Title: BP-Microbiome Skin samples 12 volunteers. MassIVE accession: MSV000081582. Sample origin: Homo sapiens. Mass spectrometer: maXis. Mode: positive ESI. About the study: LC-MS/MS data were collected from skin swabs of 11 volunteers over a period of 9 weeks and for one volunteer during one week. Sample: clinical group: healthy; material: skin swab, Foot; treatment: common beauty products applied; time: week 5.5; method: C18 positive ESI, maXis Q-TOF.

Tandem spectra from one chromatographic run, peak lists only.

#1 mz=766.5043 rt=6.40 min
# ++++ [> 50 %]
766.5002, 247.2068, 133.0836
# +++ [15–50 %]
758.4960, 745.9536, 730.2105, 652.4182, 636.4060, 301.2168, 291.2299, 256.1596, 209.1161, 200.8963, 165.0923, 145.0628, 121.0642, 111.0754, 90.0658

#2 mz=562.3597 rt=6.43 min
# ++++ [> 50 %]
483.4036, 482.4062, 177.1145, 133.0872
# +++ [15–50 %]
559.3388, 531.7325, 465.3829, 407.2035, 311.2774, 283.1714, 267.1859, 241.0687, 228.2404, 189.1242, 183.0607, 121.0620, 108.0624, 89.0620

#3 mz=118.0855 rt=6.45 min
# ++++ [> 50 %]
118.0865

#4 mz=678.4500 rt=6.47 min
# ++++ [> 50 %]
678.4575, 669.9316, 558.4127, 133.0893
# +++ [15–50 %]
672.9279, 648.4631, 557.4102, 525.1653, 484.8068, 462.1889, 345.1895, 335.7917, 317.3072, 193.1559, 177.1133, 165.0947, 165.0462, 99.0857

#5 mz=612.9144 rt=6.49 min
# ++++ [> 50 %]
612.9188, 604.4057, 532.3962, 531.3885, 339.7227, 330.7472, 227.1974, 171.0983, 133.0857
# +++ [15–50 %]
533.4009, 532.4842, 232.1340, 208.1397, 191.1086, 177.1130, 158.1126, 111.0816, 91.0722

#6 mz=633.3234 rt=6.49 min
# ++++ [> 50 %]
633.3207, 513.3683, 133.0880
# +++ [15–50 %]
626.3773, 625.9035, 613.4470, 598.4388, 597.3014, 555.7803, 443.3075, 274.1814, 247.2030, 243.1286, 233.0799, 219.1426, 153.0912, 124.0793, 102.0701

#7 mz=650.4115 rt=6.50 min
# ++++ [> 50 %]
613.3978, 570.4581, 553.4234, 177.1098
# +++ [15–50 %]
648.3466, 615.4673, 571.4866, 459.2977, 419.3348, 418.8587, 349.2047, 261.1437, 257.1021, 221.1347, 184.0996, 184.0754, 133.0867, 117.0880

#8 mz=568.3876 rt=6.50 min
# ++++ [> 50 %]
568.3882, 496.7990, 295.7044, 270.1443
# +++ [15–50 %]
560.3713, 505.8210, 423.3133, 423.1375, 390.8512, 384.7910, 339.7172, 226.9506, 208.1110, 193.1200, 171.0634, 157.0794, 148.9092, 142.9848

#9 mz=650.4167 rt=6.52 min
# ++++ [> 50 %]
597.4006, 595.4026, 570.4541, 425.3069, 321.2287, 185.1429
# +++ [15–50 %]
469.2891, 468.3018, 465.2883, 381.9301, 369.2419, 315.2143, 278.2452, 248.1447, 184.1245, 177.1090, 149.1300, 127.1540

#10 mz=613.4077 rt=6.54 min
# ++++ [> 50 %]
603.8999, 597.4232, 595.4230, 594.3660, 559.3669, 544.0609, 533.3427, 531.4116, 531.3805, 415.2417, 372.2679, 363.1876, 345.1785, 301.1655, 225.1097, 213.1311, 133.0881, 111.0808

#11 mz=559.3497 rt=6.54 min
# ++++ [> 50 %]
541.3425, 397.2203, 189.1133, 171.0985
# +++ [15–50 %]
556.4387, 498.4001, 440.3117, 307.1246, 259.1879, 245.1384, 243.1783, 227.1267, 221.1307, 203.1539, 192.1021, 163.0744, 129.0508, 89.0615

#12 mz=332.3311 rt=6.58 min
# ++++ [> 50 %]
332.3273
# +++ [15–50 %]
240.2656, 105.0357
# ++ [4–15 %]
313.2903, 308.2684, 241.2663, 231.2021, 224.0610, 179.0111, 168.8632, 149.0650, 125.1312, 91.0556
# + [≤ 4 %]
254.8599, 160.0458, 150.9906
